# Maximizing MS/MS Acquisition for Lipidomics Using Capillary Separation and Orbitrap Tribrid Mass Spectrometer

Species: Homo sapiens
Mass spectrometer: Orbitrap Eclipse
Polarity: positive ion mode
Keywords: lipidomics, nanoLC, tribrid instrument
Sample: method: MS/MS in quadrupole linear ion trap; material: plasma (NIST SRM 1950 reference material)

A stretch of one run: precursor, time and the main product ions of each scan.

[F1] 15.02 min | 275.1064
81.0041:204
95.0180:297
105.0080:1000
123.1461:181
135.0150:194
147.0161:133
149.0170:196
161.0740:186
163.0690:154
174.9600:178
197.0320:624
201.2350:325
217.2391:163
257.1700:879

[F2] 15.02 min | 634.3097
121.1350:160
133.1261:1000
147.1200:104
165.1320:223
177.1411:333
191.1521:67
209.1530:110
221.2130:73
247.2390:400
273.2510:91
291.2520:848
335.2961:146
491.3220:121
617.4600:245

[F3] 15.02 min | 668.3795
119.0181:109
147.0320:49
377.0851:97
407.0771:51
433.1381:89
509.2080:234
539.1290:60
565.2330:1000
595.2730:60
621.3350:760

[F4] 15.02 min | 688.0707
72.9150:49
89.0810:79
124.9781:1000
133.1201:47
225.9031:54
485.1421:60
509.2381:99
565.3831:46
566.3240:102
567.1981:295
585.9100:162
614.0280:50
622.2730:77
623.2421:766

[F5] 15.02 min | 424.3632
60.0330:105
69.0191:84
81.0411:65
85.0101:805
89.0390:474
99.0711:1000
121.1110:60
133.1270:424
151.0910:67
157.0331:55
195.1020:68
239.1570:322
352.0511:64
364.2300:99

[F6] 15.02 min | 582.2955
61.8971:218
86.0670:210
88.9520:272
101.9640:219
104.1190:1000
105.0201:375
106.0000:273
123.0530:450
216.2200:253
297.0620:262
298.1160:272
432.7460:368
476.2770:303
524.2160:653

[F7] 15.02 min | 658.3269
89.1110:1000
122.9961:259
133.1290:928
177.0371:482
201.1200:350
202.9810:374
227.0780:316
261.9741:299
313.2670:585
378.7760:266
401.2771:303
586.2580:444
642.0820:423
642.5020:274

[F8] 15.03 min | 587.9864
103.9870:1000
119.0791:403
123.1490:247
263.9270:321
279.1370:279
302.0741:273
355.6610:304
485.0320:813
485.4710:791
486.9900:252
506.6070:392
524.2280:276
528.0801:248
552.5450:330

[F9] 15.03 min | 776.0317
86.0720:271
104.1221:345
224.8940:330
236.8690:444
384.9620:507
426.4450:308
441.7881:597
469.0030:708
510.9950:1000
514.8680:487
543.0870:557
578.8110:399
715.9371:664
758.5301:318

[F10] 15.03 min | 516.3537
86.1000:79
102.0181:84
102.9741:139
104.0640:611
105.0340:152
121.1510:58
146.9710:116
220.9841:67
225.0000:67
239.0270:78
292.1201:58
312.2940:61
457.2570:150
458.2760:1000

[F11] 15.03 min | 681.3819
85.1200:178
87.0100:249
89.0580:1000
90.0571:191
133.0561:836
134.0610:289
177.1770:188
178.0931:162
225.0321:168
247.1910:156
248.2371:212
291.2361:197
292.2870:379
293.1381:258

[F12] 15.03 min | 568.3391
86.1031:135
104.0760:1000
105.1111:133
147.0090:53
184.0701:979
508.2890:155
509.2840:818
550.3470:140
568.3330:508

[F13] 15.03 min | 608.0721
87.0161:1000
129.9740:162
131.0120:79
547.0720:135
591.0910:53

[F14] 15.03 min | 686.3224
510.2190:80
540.2100:56
565.2500:109
566.1981:433
596.2271:52
621.2501:54
622.3580:1000

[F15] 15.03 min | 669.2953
119.0281:63
147.1040:49
377.0790:102
407.1461:50
433.1411:73
509.1510:266
539.1531:98
565.2150:1000
565.9191:43
595.2560:59
621.3790:812

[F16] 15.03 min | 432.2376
56.8991:111
71.0650:105
83.0020:83
85.0940:85
99.0160:121
119.0530:1000
120.0800:360
123.0881:135
135.0311:313
136.0650:146
148.9300:154
377.0710:740
398.4400:51
415.2480:53

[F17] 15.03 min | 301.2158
69.0140:161
80.9900:178
95.0520:297
99.0560:202
131.0870:176
133.0380:937
135.0860:183
147.1740:228
158.9690:233
173.1181:1000
185.0231:186
189.0650:156
255.0070:183
283.0991:437

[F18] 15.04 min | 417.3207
68.9601:56
81.1130:65
82.9650:53
95.0571:78
109.0450:64
117.0490:249
119.0291:429
120.0191:222
121.0640:104
135.0601:54
149.1550:53
339.2650:141
381.3300:1000
399.2411:61

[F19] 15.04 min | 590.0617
69.0861:82
87.1070:58
89.1211:368
112.0770:209
121.1590:76
130.0981:1000
133.1181:378
165.0800:104
177.1871:131
209.1320:56
247.2361:147
291.2961:321
447.2770:84
573.4120:118

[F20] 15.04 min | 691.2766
439.2140:40
443.0691:63
453.0800:61
471.0950:111
643.3450:524
644.3020:1000
645.3210:71
661.3030:118

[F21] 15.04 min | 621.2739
100.1320:194
377.1210:54
378.0570:40
433.1980:48
434.0721:64
509.1811:56
510.1400:203
565.2940:120
566.2820:1000

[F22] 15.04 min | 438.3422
56.9661:87
71.0950:114
85.0220:97
88.9650:116
102.1260:67
103.0811:86
104.0700:140
133.0130:120
184.0440:458
227.1010:1000
281.3120:295
338.3651:965
420.2971:67
421.4240:106

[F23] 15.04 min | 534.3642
86.0690:56
104.0861:527
117.0240:45
158.9720:56
379.3550:58
397.3320:64
475.2290:1000
534.3591:352

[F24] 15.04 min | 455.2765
85.0830:557
88.9940:929
90.0830:306
127.0100:261
133.0820:1000
148.9411:504
151.0481:280
159.0730:268
231.1240:491
239.1071:351
283.0080:357
284.1250:237
395.2021:438
437.2581:333

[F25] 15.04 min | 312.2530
56.9380:708
71.0500:290
91.0610:226
95.0370:286
121.0591:327
183.0370:381
221.0950:471
222.0491:794
224.8670:290
226.0200:418
239.1160:460
240.0850:1000
256.0970:611
284.2460:321

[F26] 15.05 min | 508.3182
123.0711:169
124.1090:85
146.9021:1000
147.9610:109
177.0750:96
184.1510:171
323.1530:305
362.3650:143
379.1750:938
384.2220:291
384.6831:122
435.3630:313
464.1090:163
490.2950:87

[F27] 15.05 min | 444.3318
57.0230:69
139.0730:143
185.0981:293
203.1830:1000
315.2260:50

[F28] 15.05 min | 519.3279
102.0790:232
104.1110:1000
105.0130:292
135.0640:153
167.0121:171
183.9801:872
184.9800:279
225.2400:175
239.0060:186
299.0300:819
460.2640:746
483.3230:199
501.1831:356
501.4920:230

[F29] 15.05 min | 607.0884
68.9680:54
111.9980:153
130.1400:1000
590.0720:334

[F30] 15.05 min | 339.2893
54.9880:126
56.9810:263
66.9901:133
68.9031:246
71.0900:113
81.0930:207
83.0971:239
97.0620:226
109.0690:130
121.1151:154
135.0081:108
227.1100:183
283.1331:1000
321.2630:126
